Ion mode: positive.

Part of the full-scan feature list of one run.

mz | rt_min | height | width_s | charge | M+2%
728.697 | 16.98 | 2.5e1 | 7 | - | -
480.438 | 16.98 | 2.3e1 | 3 | - | -
541.439 | 16.98 | 1.4e1 | 3 | - | -
115.085 | 16.99 | 6.5e1 | 23 | - | -
558.488 | 16.99 | 2.8e1 | 4 | - | -
482.480 | 16.99 | 2.6e1 | 3 | - | -
533.464 | 16.99 | 1.9e1 | 7 | - | -
528.428 | 16.99 | 1.5e1 | 6 | - | -
581.572 | 17.00 | 6.3e1 | 13 | - | -
670.623 | 17.00 | 4.2e1 | 3 | - | -
521.470 | 17.00 | 2.3e1 | 4 | - | -
391.286 | 17.00 | 2.2e1 | 6 | - | -
103.958 | 17.00 | 2.1e1 | 8 | - | -
661.640 | 17.01 | 3.8e1 | 3 | - | -
702.859 | 17.01 | 3.6e1 | 4 | - | -
603.544 | 17.01 | 4.6e1 | 7 | - | -
284.183 | 17.01 | 4.0e1 | 4 | - | -
193.160 | 17.01 | 3.2e1 | 2 | - | -
143.064 | 17.01 | 2.1e1 | 3 | - | -
267.165 | 17.01 | 2.0e1 | 3 | - | -
697.650 | 17.02 | 6.9e1 | 4 | - | -
374.300 | 17.02 | 3.1e1 | 3 | - | -
226.175 | 17.02 | 2.7e1 | 4 | - | -
211.170 | 17.02 | 2.5e1 | 4 | - | -
639.653 | 17.02 | 2.2e1 | 3 | - | -
268.260 | 17.02 | 2.1e1 | 3 | - | -
589.542 | 17.03 | 3.5e1 | 2 | - | -
613.527 | 17.03 | 3.3e1 | 3 | - | -
717.705 | 17.03 | 1.7e1 | 4 | - | -
678.662 | 17.04 | 6.9e1 | 10 | - | -
532.465 | 17.04 | 4.4e1 | 5 | - | -
492.442 | 17.04 | 2.4e1 | 6 | - | -
563.514 | 17.05 | 5.4e1 | 4 | - | -
702.669 | 17.05 | 5.0e1 | 12 | - | -
535.486 | 17.05 | 4.2e1 | 25 | - | -
682.614 | 17.05 | 3.4e1 | 5 | - | -
728.718 | 17.05 | 2.6e1 | 4 | - | -
415.299 | 17.05 | 2.0e1 | 3 | - | -
743.710 | 17.05 | 2.0e1 | 5 | - | -
649.634 | 17.06 | 5.6e1 | 9 | - | -
508.481 | 17.06 | 4.6e1 | 8 | - | -
589.531 | 17.06 | 4.2e1 | 3 | - | -
525.511 | 17.06 | 3.5e1 | 14 | - | -
657.605 | 17.06 | 3.3e1 | 3 | - | -
731.722 | 17.06 | 1.7e1 | 6 | - | -
638.645 | 17.06 | 7.3e1 | 13 | - | -
115.083 | 17.06 | 6.5e1 | 6 | - | -
611.623 | 17.06 | 3.6e1 | 7 | - | -
732.722 | 17.06 | 3.6e1 | 8 | - | -
527.532 | 17.06 | 3.5e1 | 13 | - | -
542.545 | 17.06 | 3.5e1 | 4 | - | -
326.878 | 17.06 | 2.4e1 | 4 | - | -
510.490 | 17.07 | 6.0e1 | 17 | - | -
617.572 | 17.07 | 5.2e1 | 4 | - | -
601.527 | 17.07 | 4.1e1 | 4 | - | -
654.579 | 17.07 | 3.1e1 | 5 | - | -
693.697 | 17.07 | 2.5e1 | 6 | - | -
503.430 | 17.07 | 1.4e1 | 3 | - | -
613.548 | 17.08 | 4.6e1 | 5 | - | -
555.551 | 17.08 | 4.5e1 | 5 | - | -
659.610 | 17.08 | 4.3e1 | 6 | - | -
561.512 | 17.08 | 3.6e1 | 5 | - | -
712.668 | 17.08 | 3.5e1 | 5 | - | -
411.343 | 17.08 | 3.2e1 | 3 | - | -
705.683 | 17.08 | 2.9e1 | 4 | - | -
243.941 | 17.08 | 2.7e1 | 4 | - | -
102.091 | 17.08 | 1.3e1 | 4 | - | -
577.537 | 17.09 | 6.3e1 | 12 | - | -
565.535 | 17.09 | 6.1e1 | 12 | - | -
672.637 | 17.09 | 5.9e1 | 7 | - | -
385.281 | 17.09 | 1.8e1 | 8 | - | -
581.573 | 17.10 | 6.5e1 | 4 | - | -
567.560 | 17.10 | 6.4e1 | 8 | - | -
551.526 | 17.10 | 5.7e1 | 8 | - | -
651.659 | 17.10 | 5.2e1 | 3 | - | -
716.682 | 17.10 | 5.0e1 | 6 | - | -
689.666 | 17.10 | 4.9e1 | 9 | - | -
506.461 | 17.10 | 4.3e1 | 14 | - | -
542.562 | 17.10 | 3.8e1 | 3 | - | -
703.676 | 17.10 | 3.7e1 | 5 | - | -
679.686 | 17.10 | 3.7e1 | 7 | - | -
558.499 | 17.10 | 3.6e1 | 5 | - | -
523.500 | 17.10 | 3.5e1 | 4 | - | -
744.722 | 17.10 | 3.0e1 | 5 | - | -
870.782 | 17.10 | 2.9e1 | 6 | - | -
685.625 | 17.10 | 2.8e1 | 6 | - | -
492.456 | 17.10 | 2.8e1 | 4 | - | -
934.507 | 17.10 | 2.1e1 | 5 | - | -
595.595 | 17.11 | 7.1e1 | 7 | - | -
628.565 | 17.11 | 6.6e1 | 10 | - | -
640.613 | 17.11 | 6.5e1 | 5 | - | -
680.668 | 17.11 | 6.4e1 | 10 | - | -
553.546 | 17.11 | 5.0e1 | 7 | - | -
645.597 | 17.11 | 4.9e1 | 10 | - | -
661.625 | 17.11 | 4.6e1 | 5 | - | -
687.643 | 17.11 | 4.1e1 | 9 | - | -
682.635 | 17.11 | 4.0e1 | 6 | - | -
570.469 | 17.11 | 3.4e1 | 4 | - | -
673.883 | 17.11 | 2.9e1 | 9 | - | -
628.576 | 17.12 | 5.7e1 | 5 | - | -
563.529 | 17.12 | 5.4e1 | 6 | - | -
700.663 | 17.12 | 5.3e1 | 32 | - | -
589.547 | 17.12 | 4.5e1 | 4 | - | -
734.752 | 17.12 | 4.5e1 | 4 | - | -
478.427 | 17.12 | 2.8e1 | 4 | - | -
748.744 | 17.12 | 2.2e1 | 4 | - | -
575.518 | 17.12 | 5.3e1 | 9 | - | -
469.919 | 17.12 | 4.4e1 | 10 | - | -
535.499 | 17.12 | 3.7e1 | 10 | - | -
521.479 | 17.12 | 2.8e1 | 5 | - | -
605.890 | 17.12 | 2.8e1 | 6 | - | -
530.467 | 17.12 | 2.7e1 | 5 | - | -
625.516 | 17.12 | 2.3e1 | 4 | - | -
656.605 | 17.13 | 6.5e1 | 8 | - | -
789.498 | 17.13 | 5.5e1 | 4 | - | -
597.597 | 17.13 | 4.7e1 | 4 | - | -
667.653 | 17.13 | 4.1e1 | 4 | - | -
668.592 | 17.13 | 3.5e1 | 5 | - | -
802.778 | 17.13 | 3.4e1 | 18 | - | -
514.531 | 17.13 | 2.7e1 | 6 | - | -
143.067 | 17.13 | 1.8e1 | 19 | - | -
591.548 | 17.14 | 6.6e1 | 6 | - | -
642.593 | 17.14 | 6.1e1 | 7 | - | -
368.385 | 17.14 | 5.2e1 | 4 | - | -
694.704 | 17.14 | 4.4e1 | 9 | - | -
559.486 | 17.14 | 3.5e1 | 5 | - | -
611.488 | 17.14 | 2.1e1 | 4 | - | -
688.651 | 17.15 | 7.1e1 | 10 | - | -
534.494 | 17.15 | 6.8e1 | 10 | 1 | -
600.533 | 17.15 | 6.6e1 | 16 | - | -
642.580 | 17.15 | 6.3e1 | 16 | - | -
549.508 | 17.15 | 5.2e1 | 3 | - | -
498.493 | 17.15 | 4.8e1 | 24 | - | -
484.481 | 17.15 | 4.0e1 | 8 | - | -
492.446 | 17.15 | 3.9e1 | 8 | - | -
673.629 | 17.15 | 3.7e1 | 8 | - | -
516.448 | 17.15 | 2.7e1 | 8 | - | -
961.558 | 17.15 | 2.1e1 | 5 | - | -
615.547 | 17.16 | 5.3e1 | 9 | - | -
601.534 | 17.16 | 5.3e1 | 12 | - | -
546.501 | 17.16 | 4.7e1 | 3 | - | -
634.861 | 17.16 | 4.7e1 | 8 | - | -
702.848 | 17.16 | 4.5e1 | 7 | - | -
625.638 | 17.16 | 4.3e1 | 14 | - | -
545.470 | 17.16 | 3.2e1 | 6 | - | -
710.652 | 17.16 | 3.1e1 | 6 | - | -
447.899 | 17.16 | 2.1e1 | 3 | - | -
970.704 | 17.16 | 2.0e1 | 3 | - | -
733.726 | 17.16 | 1.9e1 | 5 | - | -
735.772 | 17.16 | 1.7e1 | 4 | - | -
471.319 | 17.16 | 1.6e1 | 4 | - | -
614.542 | 17.17 | 6.0e1 | 6 | - | -
496.478 | 17.17 | 5.5e1 | 10 | - | -
587.520 | 17.17 | 4.8e1 | 20 | - | -
673.643 | 17.17 | 4.3e1 | 7 | - | -
730.722 | 17.17 | 3.6e1 | 3 | - | -
720.719 | 17.17 | 3.1e1 | 3 | - | -
537.908 | 17.17 | 2.9e1 | 6 | - | -
480.444 | 17.17 | 2.9e1 | 4 | - | -
789.784 | 17.17 | 1.4e1 | 5 | - | -
600.546 | 17.17 | 6.4e1 | 4 | - | -
508.473 | 17.17 | 6.0e1 | 6 | - | -
838.830 | 17.17 | 4.7e1 | 12 | - | -
525.513 | 17.17 | 4.5e1 | 6 | - | -
487.351 | 17.17 | 4.4e1 | 8 | - | -
573.507 | 17.17 | 3.5e1 | 6 | - | -
906.815 | 17.17 | 2.7e1 | 13 | - | -
651.637 | 17.18 | 6.1e1 | 4 | - | -
575.519 | 17.18 | 5.3e1 | 8 | - | -
677.660 | 17.18 | 4.7e1 | 7 | - | -
629.571 | 17.18 | 4.5e1 | 4 | - | -
626.544 | 17.18 | 4.0e1 | 5 | - | -
528.537 | 17.18 | 2.8e1 | 8 | - | -
500.506 | 17.18 | 2.7e1 | 5 | - | -
532.465 | 17.19 | 4.8e1 | 4 | - | -
663.644 | 17.19 | 4.7e1 | 4 | - | -
569.572 | 17.19 | 4.6e1 | 8 | - | -
509.484 | 17.19 | 3.8e1 | 15 | - | -
938.759 | 17.19 | 2.8e1 | 8 | - | -
611.609 | 17.20 | 6.4e1 | 4 | - | -
546.485 | 17.20 | 6.1e1 | 4 | - | -
631.581 | 17.20 | 5.4e1 | 7 | - | -
670.621 | 17.20 | 5.3e1 | 5 | - | -
541.549 | 17.20 | 3.8e1 | 5 | - | -
571.489 | 17.20 | 3.5e1 | 5 | - | -
713.654 | 17.20 | 2.6e1 | 5 | - | -
105.953 | 17.20 | 1.3e1 | 7 | - | -
619.593 | 17.21 | 6.4e1 | 3 | - | -
649.633 | 17.21 | 6.2e1 | 3 | - | -
614.550 | 17.21 | 6.1e1 | 5 | - | -
549.515 | 17.21 | 4.8e1 | 6 | - | -
516.438 | 17.21 | 2.6e1 | 6 | - | -
787.823 | 17.21 | 2.3e1 | 4 | - | -
537.900 | 17.21 | 2.1e1 | 7 | - | -
472.482 | 17.21 | 1.5e1 | 7 | - | -
107.964 | 17.21 | 1.2e1 | 4 | - | -
706.700 | 17.22 | 5.6e1 | 7 | - | -
520.479 | 17.22 | 5.3e1 | 13 | - | -
734.761 | 17.22 | 4.9e1 | 2 | - | -
684.639 | 17.22 | 4.8e1 | 6 | - | -
716.697 | 17.22 | 4.8e1 | 8 | - | -
629.562 | 17.22 | 4.4e1 | 18 | - | -
665.665 | 17.22 | 3.9e1 | 6 | - | -
802.764 | 17.22 | 3.2e1 | 5 | - | -
743.700 | 17.22 | 1.4e1 | 6 | - | -
688.670 | 17.23 | 7.3e1 | 3 | - | -
597.607 | 17.23 | 5.0e1 | 4 | - | -
643.579 | 17.23 | 4.1e1 | 3 | - | -
511.493 | 17.23 | 3.6e1 | 4 | - | -
671.622 | 17.23 | 3.3e1 | 5 | - | -
441.295 | 17.23 | 2.9e1 | 3 | - | -
413.264 | 17.23 | 6.5e1 | 7 | - | -
744.709 | 17.23 | 3.4e1 | 3 | - | -
741.871 | 17.23 | 2.9e1 | 3 | - | -
500.512 | 17.23 | 2.4e1 | 4 | - | -
357.257 | 17.23 | 2.1e1 | 2 | - | -
678.675 | 17.24 | 7.0e1 | 5 | - | -
656.593 | 17.24 | 5.6e1 | 3 | - | -
531.384 | 17.24 | 4.4e1 | 6 | - | -
587.510 | 17.24 | 4.4e1 | 13 | - | -
640.550 | 17.24 | 2.6e1 | 3 | - | -
102.090 | 17.24 | 1.7e1 | 5 | - | -
456.443 | 17.24 | 1.5e1 | 3 | - | -
803.770 | 17.24 | 1.4e1 | 6 | - | -
753.418 | 17.25 | 5.9e1 | 4 | - | -
686.648 | 17.25 | 5.8e1 | 12 | - | -
704.677 | 17.25 | 5.2e1 | 4 | - | -
766.522 | 17.25 | 4.2e1 | 5 | - | -
399.312 | 17.25 | 3.8e1 | 4 | - | -
557.459 | 17.25 | 2.8e1 | 9 | - | -
870.757 | 17.25 | 2.6e1 | 7 | - | -
495.467 | 17.25 | 2.4e1 | 11 | - | -
579.550 | 17.26 | 6.8e1 | 10 | - | -
694.710 | 17.26 | 4.6e1 | 8 | - | -
575.413 | 17.26 | 4.1e1 | 3 | - | -
1006.730 | 17.26 | 2.1e1 | 11 | - | -
609.605 | 17.27 | 7.1e1 | 10 | - | -
579.558 | 17.27 | 6.6e1 | 6 | - | -
634.866 | 17.27 | 6.2e1 | 6 | - | -
535.491 | 17.27 | 3.8e1 | 11 | - | -
547.488 | 17.27 | 3.6e1 | 4 | - | -
507.460 | 17.27 | 3.3e1 | 8 | - | -
730.711 | 17.27 | 3.1e1 | 3 | - | -
551.521 | 17.28 | 5.1e1 | 11 | - | -
617.571 | 17.28 | 5.0e1 | 4 | - | -
539.527 | 17.28 | 4.5e1 | 9 | - | -
747.523 | 17.28 | 4.1e1 | 5 | - | -
406.323 | 17.28 | 3.9e1 | 10 | - | -
906.799 | 17.28 | 3.2e1 | 4 | - | -
326.878 | 17.28 | 1.9e1 | 4 | - | -
487.359 | 17.28 | 4.7e1 | 5 | - | -
1083.768 | 17.28 | 4.6e1 | 5 | 1 | -
619.443 | 17.28 | 2.7e1 | 8 | - | -
545.474 | 17.28 | 2.6e1 | 4 | - | -
583.862 | 17.28 | 2.1e1 | 7 | - | -
304.971 | 17.28 | 1.4e1 | 6 | - | -
522.486 | 17.29 | 6.9e1 | 7 | - | -
645.605 | 17.29 | 5.3e1 | 9 | - | -
523.492 | 17.29 | 4.3e1 | 5 | - | -
469.921 | 17.29 | 3.8e1 | 11 | - | -
530.829 | 17.29 | 2.4e1 | 11 | - | -
704.697 | 17.30 | 5.1e1 | 4 | - | -
575.395 | 17.30 | 3.1e1 | 11 | - | -
393.287 | 17.30 | 2.3e1 | 4 | - | -
1042.785 | 17.30 | 2.0e1 | 7 | - | -
750.781 | 17.30 | 1.6e1 | 3 | - | -
684.628 | 17.31 | 5.0e1 | 4 | - | -
399.318 | 17.31 | 4.8e1 | 13 | - | -
659.621 | 17.31 | 4.0e1 | 7 | - | -
712.657 | 17.31 | 3.6e1 | 9 | - | -
559.495 | 17.31 | 3.0e1 | 6 | - | -
945.819 | 17.31 | 2.2e1 | 4 | - | -
702.851 | 17.32 | 5.4e1 | 6 | - | -
601.526 | 17.32 | 5.3e1 | 7 | - | -
716.684 | 17.32 | 4.8e1 | 7 | - | -
555.563 | 17.32 | 4.7e1 | 14 | - | -
679.690 | 17.32 | 4.6e1 | 4 | - | -
508.479 | 17.32 | 4.4e1 | 3 | - | -
542.559 | 17.32 | 3.9e1 | 7 | - | -
732.736 | 17.32 | 3.8e1 | 8 | - | -
666.802 | 17.32 | 2.8e1 | 5 | - | -
727.678 | 17.32 | 1.9e1 | 5 | - | -
583.597 | 17.33 | 5.4e1 | 5 | - | -
572.512 | 17.33 | 4.7e1 | 8 | - | -
537.512 | 17.33 | 4.1e1 | 7 | - | -
496.477 | 17.33 | 4.1e1 | 5 | - | -
626.637 | 17.33 | 3.8e1 | 3 | - | -
521.473 | 17.33 | 3.6e1 | 9 | - | -
673.888 | 17.33 | 3.0e1 | 6 | - | -
513.511 | 17.33 | 2.8e1 | 5 | - | -
802.798 | 17.33 | 2.7e1 | 4 | - | -
754.703 | 17.33 | 2.3e1 | 3 | - | -
186.143 | 17.33 | 2.1e1 | 10 | - | -
102.088 | 17.33 | 1.7e1 | 3 | - | -
747.542 | 17.33 | 1.6e1 | 3 | - | -
1085.772 | 17.33 | 1.4e1 | 6 | - | -
670.629 | 17.34 | 4.8e1 | 3 | - | -
657.594 | 17.34 | 4.6e1 | 4 | - | -
525.507 | 17.34 | 4.2e1 | 6 | - | -
509.472 | 17.34 | 3.2e1 | 3 | - | -
401.933 | 17.34 | 3.0e1 | 6 | - | -
484.474 | 17.34 | 2.8e1 | 6 | - | -
585.486 | 17.34 | 2.7e1 | 4 | - | -
938.756 | 17.34 | 2.6e1 | 4 | - | -
678.677 | 17.34 | 7.2e1 | 3 | - | -
560.513 | 17.34 | 7.0e1 | 11 | - | -
577.539 | 17.34 | 6.3e1 | 27 | - | -
570.468 | 17.34 | 4.3e1 | 9 | - | -
643.582 | 17.34 | 4.3e1 | 3 | - | -
494.462 | 17.34 | 4.1e1 | 10 | - | -
506.461 | 17.34 | 3.5e1 | 8 | - | -
906.813 | 17.34 | 3.2e1 | 7 | - | -
129.984 | 17.34 | 3.1e1 | 6 | - | -
505.446 | 17.34 | 1.9e1 | 5 | - | -
637.643 | 17.35 | 6.1e1 | 3 | - | -
702.677 | 17.35 | 5.3e1 | 10 | - | -
661.623 | 17.35 | 5.3e1 | 7 | - | -
615.560 | 17.35 | 5.2e1 | 4 | - | -
663.639 | 17.35 | 5.1e1 | 3 | - | -
625.619 | 17.35 | 4.6e1 | 3 | - | -
613.562 | 17.35 | 4.6e1 | 4 | - | -
685.627 | 17.35 | 3.7e1 | 4 | - | -
838.839 | 17.35 | 3.7e1 | 4 | - | -
591.556 | 17.36 | 7.2e1 | 13 | - | -
510.490 | 17.36 | 6.3e1 | 9 | - | -
563.529 | 17.36 | 5.7e1 | 6 | - | -
642.591 | 17.36 | 5.5e1 | 5 | - | -
569.573 | 17.36 | 4.6e1 | 8 | - | -
544.476 | 17.36 | 4.2e1 | 12 | - | -
482.461 | 17.36 | 3.7e1 | 6 | - | -
726.685 | 17.36 | 3.1e1 | 18 | - | -
530.475 | 17.36 | 2.7e1 | 4 | - | -
500.502 | 17.36 | 2.3e1 | 5 | - | -
787.810 | 17.36 | 2.3e1 | 5 | - | -
634.874 | 17.37 | 6.2e1 | 5 | - | -
591.548 | 17.37 | 6.2e1 | 4 | - | -
522.494 | 17.37 | 5.9e1 | 9 | - | -
508.487 | 17.37 | 5.8e1 | 2 | - | -
680.692 | 17.37 | 4.6e1 | 5 | - | -
704.688 | 17.37 | 4.5e1 | 3 | - | -
838.819 | 17.37 | 4.4e1 | 11 | - | -
734.764 | 17.37 | 4.3e1 | 10 | - | -
447.907 | 17.37 | 2.5e1 | 5 | - | -
722.558 | 17.37 | 2.3e1 | 5 | - | -
724.676 | 17.37 | 2.2e1 | 4 | - | -
658.618 | 17.38 | 7.0e1 | 5 | - | -
677.663 | 17.38 | 5.5e1 | 5 | - | -
532.482 | 17.38 | 5.5e1 | 16 | - | -
684.201 | 17.38 | 4.5e1 | 4 | - | -
726.668 | 17.38 | 3.3e1 | 4 | - | -
547.488 | 17.38 | 3.2e1 | 4 | - | -
703.693 | 17.38 | 2.8e1 | 7 | - | -
103.954 | 17.38 | 2.5e1 | 24 | - | -
1110.768 | 17.38 | 2.2e1 | 4 | - | -
617.560 | 17.39 | 5.6e1 | 7 | - | -
684.617 | 17.39 | 4.6e1 | 6 | - | -
487.352 | 17.39 | 4.2e1 | 3 | - | -
701.661 | 17.39 | 3.1e1 | 4 | - | -
749.488 | 17.39 | 2.3e1 | 6 | - | -
143.069 | 17.39 | 1.6e1 | 5 | - | -
702.859 | 17.39 | 5.5e1 | 5 | - | -
520.477 | 17.39 | 4.5e1 | 5 | - | -
750.498 | 17.39 | 3.6e1 | 6 | - | -
558.500 | 17.39 | 3.5e1 | 4 | - | -
518.473 | 17.39 | 3.5e1 | 4 | - | -
599.526 | 17.39 | 3.4e1 | 3 | - | -
746.755 | 17.39 | 2.5e1 | 3 | - | -
478.440 | 17.39 | 2.1e1 | 5 | - | -
490.434 | 17.39 | 2.0e1 | 6 | - | -
530.839 | 17.39 | 2.0e1 | 5 | - | -
483.464 | 17.39 | 1.7e1 | 4 | - | -
589.535 | 17.40 | 6.0e1 | 5 | - | -
699.212 | 17.40 | 3.7e1 | 3 | - | -
531.382 | 17.40 | 3.2e1 | 3 | - | -
571.472 | 17.40 | 2.9e1 | 4 | - | -
447.893 | 17.40 | 2.8e1 | 5 | - | -
355.281 | 17.40 | 1.8e1 | 3 | - | -
1013.815 | 17.40 | 1.4e1 | 4 | - | -
678.683 | 17.41 | 7.1e1 | 8 | - | -
623.616 | 17.41 | 7.0e1 | 6 | - | -
115.084 | 17.41 | 6.4e1 | 34 | - | -
802.768 | 17.41 | 4.2e1 | 6 | - | -
556.568 | 17.41 | 3.8e1 | 6 | - | -
573.490 | 17.41 | 3.5e1 | 5 | - | -
605.887 | 17.41 | 2.9e1 | 7 | - | -
729.705 | 17.41 | 2.1e1 | 4 | - | -
770.573 | 17.41 | 1.9e1 | 5 | - | -
692.703 | 17.42 | 5.7e1 | 7 | - | -
338.336 | 17.42 | 4.2e1 | 4 | - | -
698.215 | 17.42 | 4.0e1 | 4 | - | -
406.329 | 17.42 | 3.8e1 | 6 | - | -
537.915 | 17.42 | 2.7e1 | 5 | - | -
611.496 | 17.42 | 2.3e1 | 4 | - | -
516.453 | 17.42 | 2.3e1 | 3 | - | -
939.585 | 17.43 | 5.6e1 | 5 | 1 | -
670.600 | 17.43 | 5.3e1 | 6 | - | -
572.504 | 17.43 | 5.0e1 | 8 | - | -
744.728 | 17.43 | 4.2e1 | 6 | - | -
561.509 | 17.43 | 4.0e1 | 10 | - | -
492.445 | 17.43 | 3.3e1 | 5 | - | -
